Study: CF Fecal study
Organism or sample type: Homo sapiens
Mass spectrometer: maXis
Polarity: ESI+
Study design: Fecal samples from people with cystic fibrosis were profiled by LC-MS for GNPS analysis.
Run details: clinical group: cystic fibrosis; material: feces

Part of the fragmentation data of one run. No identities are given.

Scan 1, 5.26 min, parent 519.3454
109.0997,9; 130.0860,6; 131.0871,6; 144.1039,6; 159.1158,7; 162.1097,5; 183.1098,5; 201.1187,6; 229.1931,6; 321.2605,5; 339.2606,8; 414.3029,20; 519.3453,100

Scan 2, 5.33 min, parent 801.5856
145.1040,5; 161.1317,4; 245.1529,4; 275.2005,5; 337.2533,8; 355.2639,100; 356.2671,28; 357.2786,47; 358.2827,16; 373.2734,69; 374.2764,18; 375.2885,6; 376.2950,5; 391.2862,18; 410.3266,33; 411.3324,9; 449.2596,5; 801.5924,4

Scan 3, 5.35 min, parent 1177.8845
161.1340,3; 181.1243,4; 189.1632,3; 215.1772,3; 221.1552,3; 243.2117,3; 339.2687,4; 355.2660,3; 357.2780,100; 358.2815,26; 375.2890,27; 376.2903,9; 749.5696,9; 750.5770,6; 767.5781,8; 768.5820,8; 785.5916,7; 786.5947,4

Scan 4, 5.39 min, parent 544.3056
102.0910,1; 103.0403,3; 133.1015,1; 162.0227,1; 162.1125,100; 163.1155,6; 280.1744,2; 341.1890,4; 365.2628,1; 383.1987,2; 384.1981,1; 485.2330,6; 486.2340,1; 506.3265,1; 544.3045,22

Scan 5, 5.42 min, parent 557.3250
98.9858,9; 109.0981,8; 121.1028,10; 122.0253,7; 130.0843,12; 144.1036,12; 147.1152,7; 162.1104,9; 173.0190,10; 177.0578,5; 274.1113,8; 335.2235,9; 336.2248,6; 423.2524,6; 557.3231,100

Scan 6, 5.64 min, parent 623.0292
269.9322,28; 277.0880,18; 289.9470,47; 290.9189,23; 292.9207,33; 331.9546,30; 336.9530,20; 351.9619,33; 393.9717,28; 413.9785,29; 415.9679,47; 455.9755,23; 476.0018,50; 477.9855,61; 540.0065,100; 558.0220,24; 621.2986,30; 623.0310,58

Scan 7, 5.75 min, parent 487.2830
162.1124,100; 163.1166,11; 164.1169,5; 299.2602,10; 300.2582,8; 326.1773,10; 327.1802,3; 428.2102,10; 429.2102,5; 430.2298,3; 487.2857,23

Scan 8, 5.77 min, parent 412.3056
104.0629,2; 105.0670,2; 107.0871,5; 117.0701,4; 119.0858,100; 120.0893,4; 121.1012,5; 129.0530,2; 133.0646,5; 135.0800,13; 144.1023,2; 147.0662,1; 209.1858,1; 281.1379,3; 321.2701,2; 395.2862,2; 410.4121,1; 412.3062,41

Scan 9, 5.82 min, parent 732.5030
175.1483,9; 280.2637,14; 282.2775,20; 283.2792,5; 298.2728,8; 300.2871,17; 318.2995,100; 319.3013,18; 320.3036,5; 401.3491,4; 437.1961,17; 732.5085,6

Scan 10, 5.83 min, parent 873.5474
125.0941,3; 163.1465,3; 175.1450,3; 201.1641,6; 219.1738,4; 241.1962,4; 255.2091,4; 365.3205,6; 383.3311,31; 384.3350,11; 401.3396,24; 402.3434,9; 419.3517,21; 420.3550,9; 437.1937,100; 437.3599,15; 438.1941,21; 439.2021,3

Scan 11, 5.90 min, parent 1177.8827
215.1792,3; 243.2104,4; 321.2581,3; 339.2684,14; 340.2708,4; 357.2816,100; 357.9012,6; 358.2842,76; 359.2855,13; 375.2899,32; 376.2928,8; 393.3002,8; 749.5721,8; 750.5748,3; 767.5813,5; 785.5955,70; 786.5992,59; 787.5999,24

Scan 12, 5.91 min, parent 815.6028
159.1163,2; 213.1638,3; 227.1424,4; 259.1688,4; 319.2423,4; 337.2522,10; 357.2783,5; 369.2800,100; 370.2826,22; 371.2849,4; 387.2907,76; 388.2935,24; 389.2955,3; 405.3004,26; 406.3035,6; 423.3105,13; 424.3147,3; 815.6033,4

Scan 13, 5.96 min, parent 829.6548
127.1114,11; 163.1497,7; 175.1496,9; 189.1622,11; 201.1612,8; 357.2784,100; 358.2834,24; 359.2851,8; 365.3210,28; 369.2787,36; 375.2884,11; 383.3302,78; 384.3351,23; 387.2898,14; 401.3412,56; 402.3441,26; 419.3503,14; 440.3357,27

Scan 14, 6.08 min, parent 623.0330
155.0042,20; 165.0908,31; 166.0929,14; 429.3645,21; 475.9988,14; 478.0039,25; 485.3136,21; 494.2307,21; 540.0122,52; 558.0175,17; 623.0319,100

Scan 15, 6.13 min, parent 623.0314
133.0817,47; 162.1118,47; 268.9842,29; 290.9305,47; 309.9498,39; 322.2755,47; 329.9577,39; 331.9562,43; 393.9727,33; 413.9758,39; 414.9716,27; 415.9730,61; 455.9945,41; 475.9918,75; 477.9847,53; 540.0087,100; 558.0140,46; 623.0281,89

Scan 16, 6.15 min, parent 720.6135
121.1021,2; 137.1311,2; 211.2023,3; 252.2700,6; 253.2712,2; 262.2600,1; 264.2696,2; 265.2698,2; 282.2791,100; 283.2440,1; 283.2812,21; 284.2853,2; 286.2737,2; 300.2901,84; 301.2927,21; 302.2961,1; 306.2748,2; 720.6140,2

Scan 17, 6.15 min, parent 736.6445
113.0612,3; 211.2053,5; 252.2690,15; 264.2669,9; 265.2529,5; 282.2426,4; 282.2785,94; 283.2827,27; 284.2867,4; 286.2729,8; 287.2737,6; 300.2890,100; 301.2921,22; 437.2221,3; 736.6411,5

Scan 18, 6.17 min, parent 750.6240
135.1148,1; 211.2042,2; 252.2673,8; 253.2704,1; 264.2677,3; 265.2526,2; 282.2789,100; 283.2823,19; 284.2823,2; 300.2900,75; 301.2915,16; 302.2957,2; 750.6248,2

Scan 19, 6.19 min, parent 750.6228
121.1014,5; 135.1158,4; 211.2085,3; 252.2682,7; 264.2672,11; 265.2634,5; 282.2788,100; 283.2816,27; 300.2899,84; 301.2916,18; 302.2961,4; 489.2849,3; 750.6259,6

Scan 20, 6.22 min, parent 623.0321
155.0115,23; 162.1098,27; 165.0914,17; 274.9310,27; 371.9664,18; 393.9734,50; 394.9589,18; 395.9768,25; 413.9743,18; 415.9837,36; 455.9866,54; 457.9818,18; 475.9909,29; 477.9893,47; 540.0059,58; 541.0085,31; 558.0253,25; 623.0338,100

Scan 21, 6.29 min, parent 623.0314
133.0879,30; 269.9390,28; 285.9633,17; 331.9554,36; 351.9643,24; 393.9720,60; 411.9769,18; 455.9893,23; 469.2928,22; 475.9976,30; 477.9969,38; 540.0090,55; 558.0109,32; 621.3804,17; 623.0319,100

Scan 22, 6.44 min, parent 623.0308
165.0914,31; 186.9618,29; 211.0402,26; 243.9411,23; 270.9849,22; 288.9316,34; 289.9379,34; 311.9434,27; 329.9562,26; 395.9584,45; 401.3034,33; 413.9755,34; 455.9977,36; 476.0052,27; 477.9880,49; 540.0043,43; 558.0228,27; 623.0318,100

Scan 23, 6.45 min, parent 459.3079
129.0738,6; 145.1034,4; 147.1193,4; 149.1312,8; 155.0898,5; 157.0976,7; 159.1157,6; 169.1026,8; 171.1137,6; 385.2991,6; 403.3073,5; 456.3923,5; 456.8123,7; 459.3083,100

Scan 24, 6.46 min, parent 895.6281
155.0699,3; 383.2940,7; 384.2967,4; 385.2970,4; 401.3020,4; 402.3074,5; 403.3191,4; 437.3286,3; 438.3363,5; 455.3518,4; 459.0027,3; 459.3078,100; 460.3111,22; 461.3132,6; 462.3206,3; 477.3132,7; 875.6443,3; 895.6253,11

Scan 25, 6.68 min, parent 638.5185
132.1011,6; 165.0917,4; 238.0580,4; 264.1827,7; 275.0706,3; 308.2072,12; 308.2951,3; 309.2136,3; 327.3344,4; 356.3501,6; 400.3799,5; 401.3798,5; 414.2727,8; 444.4050,4; 488.4285,4; 550.4682,4; 638.5199,100

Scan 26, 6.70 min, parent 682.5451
133.0886,5; 177.1104,4; 308.2140,6; 352.2338,9; 353.2462,4; 356.3499,5; 400.3829,8; 458.2945,6; 682.5466,100

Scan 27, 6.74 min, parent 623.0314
162.1137,25; 165.0905,43; 248.9803,24; 269.9454,31; 311.9448,30; 329.9697,38; 331.9559,25; 393.9662,62; 413.9852,52; 455.9884,65; 457.9905,30; 476.0009,40; 477.9947,48; 540.0037,100; 541.0096,29; 558.0167,30; 621.2978,27; 623.0321,99

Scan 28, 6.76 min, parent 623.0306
287.9499,51; 289.9477,46; 329.9598,47; 332.9400,32; 352.9357,45; 373.9646,40; 393.9781,42; 395.9630,40; 413.9828,59; 415.9690,30; 455.9849,64; 457.9727,68; 477.9954,36; 531.2496,34; 540.0015,88; 558.0175,49; 621.2977,46; 623.0291,100

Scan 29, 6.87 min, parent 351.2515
311.1880,10; 349.2310,4; 351.2520,100

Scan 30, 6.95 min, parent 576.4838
104.1096,4; 133.0862,7; 168.1056,9; 188.1333,4; 220.1558,20; 221.1468,4; 247.1498,4; 250.1637,5; 264.1831,15; 326.2184,7; 382.3658,13; 426.3926,4; 488.4366,8; 489.4327,4; 518.3228,5; 576.4836,100

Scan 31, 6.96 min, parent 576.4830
132.0986,4; 146.1171,4; 176.1290,5; 177.1111,5; 188.1035,6; 202.1468,4; 220.1554,19; 221.1358,4; 264.1788,25; 265.1874,5; 326.2144,4; 382.3650,8; 383.3655,4; 426.3907,4; 486.4171,4; 488.4269,5; 489.4316,4; 576.4844,100

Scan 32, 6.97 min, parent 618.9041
102.0654,38; 124.0843,33; 133.0858,96; 165.0905,57; 177.1105,100; 199.1251,31; 233.1897,92; 264.1816,76; 273.7196,46; 277.2189,41; 309.2052,36; 310.1991,32; 345.7445,43; 370.2415,54; 488.4281,42; 532.4513,32; 540.0085,68; 558.0199,43

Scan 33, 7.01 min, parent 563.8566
121.0661,39; 133.0859,29; 165.0920,22; 177.1118,30; 221.1399,23; 233.1888,42; 234.1907,16; 277.2129,34; 407.2062,19; 451.2334,22; 495.2545,18; 552.8628,17; 553.3675,22; 555.3488,25; 556.3439,15; 561.3748,16; 561.8792,27; 563.8578,100

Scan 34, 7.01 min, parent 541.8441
121.0655,16; 133.0862,37; 144.0766,22; 177.1102,29; 209.1176,15; 221.1377,25; 233.1891,24; 277.2150,26; 451.2310,15; 474.7927,18; 477.7672,25; 530.8466,25; 531.3527,19; 533.3301,29; 533.8312,30; 539.3629,22; 539.8622,23; 541.8421,100

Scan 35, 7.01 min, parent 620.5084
144.0746,5; 220.1583,7; 245.9331,5; 250.1606,5; 264.1818,15; 308.2047,8; 331.9566,7; 370.2386,6; 371.2422,6; 382.3717,10; 383.3672,9; 455.9885,8; 475.9897,6; 477.9908,6; 532.4536,5; 540.0078,9; 558.0191,5; 620.5092,100

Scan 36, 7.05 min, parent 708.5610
133.0829,5; 308.2093,10; 382.3685,6; 458.2945,6; 576.4783,8; 708.5606,100

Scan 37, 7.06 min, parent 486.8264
95.0820,7; 121.0642,13; 133.0871,18; 155.0098,10; 165.0896,14; 177.1124,27; 199.1244,12; 209.1151,7; 221.1370,13; 233.1894,18; 234.1924,8; 247.0632,8; 265.1681,9; 277.2137,8; 313.2742,100; 314.2792,26; 431.7503,7; 449.2684,19

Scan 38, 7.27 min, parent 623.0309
165.0910,78; 247.9352,55; 269.9309,40; 287.9448,47; 309.9521,53; 351.9518,60; 393.9695,62; 395.9757,37; 413.9709,63; 415.9728,43; 445.3664,45; 455.9830,93; 457.9841,30; 477.9874,54; 540.0051,100; 558.0113,36; 620.5104,40; 623.0296,95

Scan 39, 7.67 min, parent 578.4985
132.1040,4; 202.1453,4; 220.1541,12; 221.1590,5; 264.1830,23; 301.1360,5; 326.2158,7; 384.3796,12; 428.4079,3; 446.4142,4; 490.4430,3; 578.5002,100

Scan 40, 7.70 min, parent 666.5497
133.0865,3; 264.1858,11; 308.2065,7; 333.0496,3; 352.2323,4; 353.2541,6; 384.3817,5; 414.2789,5; 428.4052,8; 429.4055,4; 666.5499,100

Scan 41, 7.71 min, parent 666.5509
158.1155,4; 199.1288,3; 264.1803,5; 308.2086,6; 309.2094,4; 352.2373,3; 353.2686,4; 384.3808,3; 414.2597,4; 428.4098,5; 472.4394,6; 534.4678,3; 666.5508,100

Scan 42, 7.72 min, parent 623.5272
132.0999,14; 220.1555,19; 264.1802,53; 265.1876,11; 290.9319,10; 308.2079,33; 331.9559,18; 353.9502,11; 370.2446,25; 384.3825,24; 393.9655,15; 428.4114,24; 455.9827,19; 475.9876,21; 477.9813,12; 540.0005,23; 558.0162,11; 623.5254,100

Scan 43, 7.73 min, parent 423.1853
95.0870,5; 161.1278,4; 257.1366,8; 315.1968,4; 349.2340,100; 350.2373,31; 351.2391,11; 379.2977,4; 385.2105,35; 386.2140,16; 387.2073,18; 388.1974,6; 421.1883,39; 423.1844,46

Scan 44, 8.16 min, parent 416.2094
137.0602,6; 137.1018,4; 151.0776,5; 163.0739,6; 165.0896,12; 189.0855,5; 205.0825,5; 205.1189,5; 239.1483,4; 295.1487,5; 344.2552,100; 345.2591,17; 371.2585,6; 380.2309,10; 381.2401,5; 382.2300,4; 399.2909,11; 414.3559,5

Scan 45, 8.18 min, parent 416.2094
166.1323,4; 344.2572,100; 345.2591,20; 346.2593,8; 380.2321,13; 381.2322,7; 382.2339,6; 383.3369,5; 399.2969,9; 416.2075,17

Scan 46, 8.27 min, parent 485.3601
135.1166,9; 149.1351,8; 163.1493,7; 165.1273,5; 175.1463,6; 217.1889,9; 247.2069,8; 423.3669,7; 441.3702,17; 442.3712,15; 465.3749,11; 482.3637,6; 483.3768,7; 483.4857,5; 485.3612,100

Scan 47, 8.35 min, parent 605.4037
140.0683,6; 151.0762,6; 165.0911,100; 166.0934,16; 167.0714,5; 205.1220,6; 341.1204,5; 429.3763,19; 430.3717,9; 603.3798,7

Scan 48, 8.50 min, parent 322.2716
166.0989,5; 322.2712,100

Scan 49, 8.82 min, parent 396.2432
107.0894,7; 109.1004,6; 123.1196,5; 135.1127,4; 151.1508,4; 163.1502,4; 263.2372,5; 306.2802,6; 307.2642,8; 324.2904,46; 325.2923,9; 325.3415,4; 360.2708,12; 361.2712,4; 379.2196,13; 396.2422,100

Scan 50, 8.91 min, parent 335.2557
333.2344,5; 335.2556,100

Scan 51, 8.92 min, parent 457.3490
95.0839,9; 115.0335,12; 137.1312,10; 211.2054,42; 229.2151,47; 230.2175,10; 231.2200,7; 247.2286,15; 397.2301,5; 439.3525,5; 455.3069,8; 457.3497,100

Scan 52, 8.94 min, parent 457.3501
109.1010,7; 111.0826,5; 115.0353,4; 123.1153,4; 180.0952,5; 211.2059,36; 212.2071,17; 229.2156,43; 230.2183,15; 247.2274,11; 335.2506,5; 335.3363,4; 352.3661,6; 353.3646,5; 455.4056,6; 457.3498,100

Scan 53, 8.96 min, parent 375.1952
145.0072,4; 153.9682,4; 173.0365,6; 205.0277,6; 219.0471,4; 245.2237,5; 263.2374,7; 295.2665,8; 297.1659,20; 298.1642,5; 299.1608,11; 325.1565,5; 327.1593,6; 357.1846,24; 357.2775,5; 358.1883,7; 359.1848,11; 375.1955,100

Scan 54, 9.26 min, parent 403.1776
121.0623,9; 161.0928,6; 202.0909,5; 219.1368,11; 257.0887,7; 277.2152,6; 278.2230,10; 331.2213,23; 367.2034,33; 368.2092,6; 369.1948,18; 401.1589,5; 401.3217,6; 403.1768,100

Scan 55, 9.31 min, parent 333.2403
297.2794,5; 331.2556,6; 333.2399,100

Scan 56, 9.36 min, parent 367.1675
157.0085,6; 158.9995,6; 159.1172,5; 161.0012,6; 170.0168,9; 183.0206,6; 191.0479,7; 199.0151,8; 213.0665,10; 214.0734,8; 279.2307,10; 321.1614,8; 349.1519,15; 350.1577,7; 365.2456,7; 367.1682,100

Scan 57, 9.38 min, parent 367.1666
80.0847,7; 117.0670,6; 119.0847,7; 134.9843,7; 142.9911,6; 157.0036,8; 163.0184,6; 173.0091,7; 175.9897,7; 187.0143,6; 188.9939,11; 199.0162,6; 217.0310,6; 321.1611,8; 331.2264,7; 349.1572,12; 365.2609,7; 367.1679,100

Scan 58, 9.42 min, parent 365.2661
349.1578,3; 365.2657,100

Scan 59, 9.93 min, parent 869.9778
126.0550,13; 138.0547,8; 144.0661,10; 168.0653,9; 186.0763,28; 204.0867,100; 205.0899,9; 264.2686,19; 265.2719,6; 350.1429,17; 366.1396,24; 512.1972,19; 518.4929,13; 536.5010,30; 537.5073,9; 698.5563,6; 860.6038,11; 861.3347,7

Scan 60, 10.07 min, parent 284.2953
268.3042,5; 284.2947,100
